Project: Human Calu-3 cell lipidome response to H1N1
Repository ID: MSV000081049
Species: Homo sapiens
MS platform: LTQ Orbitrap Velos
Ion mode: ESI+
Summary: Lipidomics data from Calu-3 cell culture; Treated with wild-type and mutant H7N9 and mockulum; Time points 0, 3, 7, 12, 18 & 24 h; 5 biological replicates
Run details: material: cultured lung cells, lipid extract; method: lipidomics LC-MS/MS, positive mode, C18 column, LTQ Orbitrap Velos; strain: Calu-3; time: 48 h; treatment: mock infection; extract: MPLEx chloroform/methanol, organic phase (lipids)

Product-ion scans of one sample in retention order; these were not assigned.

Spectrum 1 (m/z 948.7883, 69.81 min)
picco 575.5748 int. 0.079, picco 599.5613 int. 0.053, picco 601.5494 int. 0.355, picco 603.5287 int. 0.079, picco 627.5381 int. 0.057, picco 649.5717 int. 0.336, picco 651.6518 int. 0.278, picco 677.5515 int. 0.045, picco 913.7957 int. 0.048, picco 931.7903 int. 1.000

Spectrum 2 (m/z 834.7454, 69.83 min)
picco 95.0844 int. 1.000, picco 97.1001 int. 0.536, picco 109.0999 int. 0.683, picco 111.1154 int. 0.254, picco 121.0997 int. 0.424, picco 123.1153 int. 0.449, picco 135.1151 int. 0.467, picco 137.1306 int. 0.228, picco 184.0708 int. 0.964, picco 185.0746 int. 0.247, picco 186.0748 int. 0.274, picco 535.4644 int. 0.654, picco 563.4939 int. 0.470, picco 575.4963 int. 0.249

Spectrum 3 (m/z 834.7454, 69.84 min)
picco 521.6281 int. 0.079, picco 535.6116 int. 1.000, picco 537.6052 int. 0.079, picco 547.5496 int. 0.081, picco 549.7222 int. 0.241, picco 563.5846 int. 0.937, picco 575.5922 int. 0.471, picco 576.5614 int. 0.064, picco 577.5851 int. 0.063, picco 589.6729 int. 0.127, picco 593.5565 int. 0.061, picco 603.5865 int. 0.182, picco 816.7974 int. 0.174, picco 817.8383 int. 0.380

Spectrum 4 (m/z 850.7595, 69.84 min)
picco 146.9796 int. 0.095, picco 184.0708 int. 1.000, picco 549.4702 int. 0.270, picco 550.4792 int. 0.359, picco 551.4847 int. 0.408, picco 552.4900 int. 0.194, picco 575.4889 int. 0.093, picco 576.4935 int. 0.201, picco 577.5040 int. 0.339, picco 578.5056 int. 0.319, picco 579.5115 int. 0.214, picco 604.5195 int. 0.092, picco 605.5255 int. 0.136, picco 791.5819 int. 0.328

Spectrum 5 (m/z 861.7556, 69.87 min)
picco 95.0846 int. 0.138, picco 97.1001 int. 0.089, picco 109.1004 int. 0.093, picco 121.0995 int. 0.082, picco 123.1157 int. 0.071, picco 135.1149 int. 0.096, picco 184.0708 int. 1.000, picco 185.0743 int. 0.173, picco 186.0755 int. 0.086, picco 313.2711 int. 0.100, picco 561.4804 int. 0.101, picco 562.4826 int. 0.176, picco 576.5079 int. 0.056, picco 590.5173 int. 0.112

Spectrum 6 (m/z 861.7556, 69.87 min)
picco 313.3402 int. 0.091, picco 337.3001 int. 0.080, picco 339.3174 int. 0.188, picco 523.5952 int. 0.798, picco 537.6331 int. 0.959, picco 549.6002 int. 1.000, picco 561.6836 int. 0.105, picco 563.5509 int. 0.178, picco 577.6243 int. 0.188, picco 587.6669 int. 0.317, picco 605.6678 int. 0.189, picco 637.6357 int. 0.154, picco 651.5210 int. 0.091, picco 843.9978 int. 0.118

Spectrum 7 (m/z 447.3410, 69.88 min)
picco 99.1353 int. 0.109, picco 141.1511 int. 0.820, picco 289.2546 int. 0.613, picco 291.2625 int. 0.156, picco 307.2319 int. 0.673, picco 341.3806 int. 0.132, picco 376.2989 int. 0.179, picco 383.2114 int. 0.130, picco 385.2201 int. 0.151, picco 389.0360 int. 0.152, picco 390.0867 int. 0.100, picco 401.4032 int. 0.106, picco 429.3618 int. 1.000, picco 430.3625 int. 0.144

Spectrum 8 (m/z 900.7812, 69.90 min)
picco 576.6050 int. 0.040, picco 577.5542 int. 0.041, picco 599.6021 int. 0.072, picco 600.5718 int. 0.207, picco 601.5843 int. 0.334, picco 602.5839 int. 0.207, picco 603.5760 int. 0.240, picco 604.5953 int. 0.045, picco 865.8314 int. 0.082, picco 883.0061 int. 0.167, picco 883.7992 int. 1.000

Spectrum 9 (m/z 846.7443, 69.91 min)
picco 95.0844 int. 0.458, picco 109.0999 int. 0.318, picco 121.0998 int. 0.268, picco 123.1154 int. 0.182, picco 135.1152 int. 0.243, picco 137.1306 int. 0.130, picco 237.2181 int. 0.157, picco 265.2490 int. 0.157, picco 547.4645 int. 0.836, picco 549.4807 int. 0.790, picco 573.4799 int. 0.636, picco 575.4952 int. 1.000, picco 577.5090 int. 0.196, picco 601.5103 int. 0.309

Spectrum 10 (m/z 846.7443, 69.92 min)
picco 313.3069 int. 0.040, picco 521.5093 int. 0.062, picco 523.4602 int. 0.083, picco 547.5272 int. 0.623, picco 549.5161 int. 0.718, picco 551.6381 int. 0.073, picco 573.5367 int. 0.572, picco 575.5476 int. 1.000, picco 577.5637 int. 0.177, picco 601.5566 int. 0.325, picco 603.6040 int. 0.166, picco 811.7975 int. 0.169, picco 829.7363 int. 0.933

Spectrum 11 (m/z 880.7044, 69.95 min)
picco 184.0132 int. 0.921, picco 596.6229 int. 0.306, picco 597.5355 int. 0.502, picco 598.5488 int. 0.369, picco 599.5413 int. 0.324, picco 600.5394 int. 0.133, picco 622.6094 int. 0.110, picco 623.6675 int. 0.225, picco 624.5483 int. 0.239, picco 625.5521 int. 0.266, picco 626.5874 int. 0.133, picco 819.9965 int. 0.075, picco 820.7195 int. 1.000, picco 821.7070 int. 0.933

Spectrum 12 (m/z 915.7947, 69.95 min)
picco 95.0847 int. 0.045, picco 124.9985 int. 0.053, picco 184.0708 int. 1.000, picco 185.0747 int. 0.119, picco 915.7885 int. 0.462

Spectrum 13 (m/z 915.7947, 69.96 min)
picco 583.5632 int. 0.203, picco 585.4797 int. 0.308, picco 611.5431 int. 0.744, picco 633.6021 int. 1.000, picco 634.4889 int. 0.382, picco 635.5971 int. 0.194, picco 647.5800 int. 0.451, picco 648.5341 int. 0.396, picco 659.5822 int. 0.533, picco 673.5830 int. 0.168, picco 855.8291 int. 0.366, picco 897.4625 int. 0.341, picco 898.1523 int. 0.270, picco 898.7760 int. 0.540

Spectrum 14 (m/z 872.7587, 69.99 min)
picco 549.5322 int. 0.105, picco 573.5005 int. 0.499, picco 575.5278 int. 0.479, picco 577.5406 int. 0.187, picco 599.5267 int. 0.240, picco 601.5355 int. 0.398, picco 603.5557 int. 0.076, picco 627.5632 int. 0.055, picco 837.7383 int. 0.134, picco 855.7673 int. 1.000

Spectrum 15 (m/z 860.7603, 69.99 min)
picco 95.0844 int. 0.248, picco 97.1000 int. 0.142, picco 109.0999 int. 0.178, picco 121.0997 int. 0.201, picco 123.1155 int. 0.120, picco 135.1151 int. 0.210, picco 184.0709 int. 0.298, picco 237.2182 int. 0.157, picco 251.2337 int. 0.150, picco 265.2494 int. 0.177, picco 561.4800 int. 1.000, picco 563.4949 int. 0.129, picco 575.4958 int. 0.795, picco 589.5107 int. 0.873

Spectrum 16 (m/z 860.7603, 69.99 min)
picco 532.4684 int. 0.095, picco 547.5226 int. 0.106, picco 561.5596 int. 1.000, picco 569.0366 int. 0.093, picco 575.5641 int. 0.512, picco 576.6497 int. 0.100, picco 579.8848 int. 0.125, picco 583.5645 int. 0.095, picco 589.5551 int. 0.999, picco 591.9750 int. 0.098, picco 619.6467 int. 0.093, picco 632.6823 int. 0.099, picco 843.0479 int. 0.221, picco 843.8088 int. 0.877

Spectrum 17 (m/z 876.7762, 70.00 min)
picco 95.0844 int. 0.305, picco 109.1002 int. 0.192, picco 121.1001 int. 0.189, picco 146.9799 int. 0.194, picco 184.0708 int. 1.000, picco 576.4980 int. 0.332, picco 577.5068 int. 0.840, picco 578.5093 int. 0.177, picco 579.5148 int. 0.220, picco 602.5104 int. 0.160, picco 603.5215 int. 0.378, picco 604.5264 int. 0.165, picco 605.5275 int. 0.162, picco 817.5983 int. 0.172

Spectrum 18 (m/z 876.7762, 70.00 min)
picco 575.5784 int. 0.213, picco 576.5805 int. 0.347, picco 577.5978 int. 0.951, picco 578.5624 int. 0.185, picco 595.5610 int. 0.956, picco 597.5568 int. 0.656, picco 599.5690 int. 0.381, picco 603.6126 int. 0.352, picco 604.6237 int. 0.204, picco 605.6505 int. 0.180, picco 621.5815 int. 0.493, picco 623.6157 int. 0.566, picco 817.6470 int. 0.469, picco 859.8562 int. 1.000

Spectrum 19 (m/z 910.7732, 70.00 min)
picco 95.0845 int. 0.550, picco 109.1000 int. 0.327, picco 119.0842 int. 0.244, picco 121.0998 int. 0.395, picco 133.0996 int. 0.246, picco 135.1152 int. 0.321, picco 184.0710 int. 1.000, picco 203.1767 int. 0.310, picco 339.2853 int. 0.310, picco 563.4961 int. 0.340, picco 577.5115 int. 0.268, picco 589.5112 int. 0.689, picco 611.4952 int. 0.335, picco 625.5107 int. 0.277

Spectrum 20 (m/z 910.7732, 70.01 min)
picco 513.5084 int. 0.308, picco 589.6055 int. 0.642, picco 599.5793 int. 0.303, picco 601.5439 int. 0.884, picco 611.8446 int. 0.313, picco 628.7510 int. 0.969, picco 749.7039 int. 0.392, picco 851.1954 int. 0.758, picco 851.8064 int. 0.695, picco 853.8092 int. 0.503, picco 854.7159 int. 0.566, picco 874.9015 int. 0.305, picco 892.7552 int. 0.938, picco 893.8446 int. 1.000

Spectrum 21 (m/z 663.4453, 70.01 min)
picco 383.1363 int. 0.108, picco 439.1977 int. 0.477, picco 495.2599 int. 1.000, picco 551.3209 int. 0.149

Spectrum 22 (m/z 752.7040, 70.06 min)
picco 361.3734 int. 0.043, picco 364.2429 int. 0.071, picco 392.3051 int. 0.179, picco 453.4331 int. 0.426, picco 467.4884 int. 0.124, picco 479.4599 int. 1.000, picco 481.4627 int. 0.245, picco 493.4885 int. 0.045, picco 507.4794 int. 0.354, picco 535.5165 int. 0.249, picco 563.5710 int. 0.349, picco 577.6356 int. 0.041, picco 734.9478 int. 0.186, picco 735.7124 int. 0.741

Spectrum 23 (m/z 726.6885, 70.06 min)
picco 363.3190 int. 0.248, picco 364.1625 int. 0.762, picco 365.1032 int. 0.194, picco 366.3145 int. 0.355, picco 390.2496 int. 0.423, picco 427.4402 int. 0.375, picco 453.5432 int. 0.277, picco 509.6167 int. 0.324, picco 579.6318 int. 0.221, picco 667.5332 int. 0.760, picco 668.5535 int. 0.227, picco 707.9120 int. 0.248, picco 708.7531 int. 1.000, picco 709.5292 int. 0.765

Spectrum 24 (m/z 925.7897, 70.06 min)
picco 93.0689 int. 0.378, picco 95.0845 int. 1.000, picco 107.0843 int. 0.343, picco 109.1000 int. 0.639, picco 121.0997 int. 0.635, picco 123.1155 int. 0.345, picco 135.1152 int. 0.525, picco 184.0710 int. 0.937, picco 578.5150 int. 0.299, picco 579.5179 int. 0.402, picco 602.5151 int. 0.533, picco 625.5079 int. 0.357, picco 626.5135 int. 0.679, picco 628.5295 int. 0.521

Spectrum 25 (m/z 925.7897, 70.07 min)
picco 576.5725 int. 0.070, picco 577.6014 int. 0.057, picco 578.5856 int. 0.148, picco 579.5747 int. 0.221, picco 580.6108 int. 0.139, picco 601.5814 int. 0.066, picco 602.5734 int. 0.116, picco 625.5579 int. 0.121, picco 626.5702 int. 0.222, picco 628.5708 int. 0.111, picco 654.5588 int. 0.061, picco 890.8140 int. 0.078, picco 907.8779 int. 0.091, picco 908.8087 int. 1.000

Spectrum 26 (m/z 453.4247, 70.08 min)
picco 95.0844 int. 1.000, picco 97.1001 int. 0.264, picco 109.0997 int. 0.407, picco 123.1155 int. 0.203, picco 137.1307 int. 0.179, picco 155.1410 int. 0.443, picco 173.1515 int. 0.094, picco 187.0370 int. 0.065, picco 213.1834 int. 0.082, picco 257.2443 int. 0.074, picco 327.0739 int. 0.175, picco 346.9106 int. 0.080, picco 369.1185 int. 0.072, picco 380.0678 int. 0.077

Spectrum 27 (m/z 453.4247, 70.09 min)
picco 113.0534 int. 0.365, picco 123.1458 int. 0.227, picco 127.1711 int. 0.218, picco 141.1572 int. 0.494, picco 155.1706 int. 0.590, picco 169.2089 int. 0.421, picco 179.1884 int. 0.235, picco 183.2246 int. 0.143, picco 197.2331 int. 1.000, picco 213.1396 int. 0.250, picco 263.3257 int. 0.485, picco 281.3384 int. 0.785, picco 297.3342 int. 0.349, picco 435.4157 int. 0.152

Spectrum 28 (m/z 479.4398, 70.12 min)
picco 95.0845 int. 0.284, picco 97.1001 int. 1.000, picco 109.0998 int. 0.205, picco 111.1156 int. 0.446, picco 121.0994 int. 0.093, picco 123.1151 int. 0.095, picco 125.1309 int. 0.111, picco 135.1154 int. 0.071, picco 137.1302 int. 0.061, picco 149.1308 int. 0.050, picco 155.1408 int. 0.089, picco 479.4395 int. 0.321

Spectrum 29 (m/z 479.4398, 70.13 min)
picco 111.1222 int. 0.145, picco 121.0985 int. 0.177, picco 123.0378 int. 0.159, picco 135.0739 int. 0.201, picco 137.1648 int. 0.118, picco 149.1068 int. 0.113, picco 163.1524 int. 0.094, picco 165.1163 int. 0.072, picco 177.2043 int. 0.124, picco 179.1490 int. 0.082, picco 197.1091 int. 0.283, picco 213.1406 int. 0.072, picco 289.2728 int. 0.418, picco 307.2999 int. 1.000

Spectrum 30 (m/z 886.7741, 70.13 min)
picco 95.0845 int. 0.465, picco 97.1001 int. 0.174, picco 109.1000 int. 0.319, picco 121.0998 int. 0.271, picco 123.1155 int. 0.201, picco 135.1152 int. 0.274, picco 184.0710 int. 1.000, picco 251.2338 int. 0.165, picco 263.2336 int. 0.166, picco 265.2494 int. 0.219, picco 587.4956 int. 0.952, picco 589.5112 int. 0.866, picco 601.5114 int. 0.794, picco 615.5271 int. 0.187
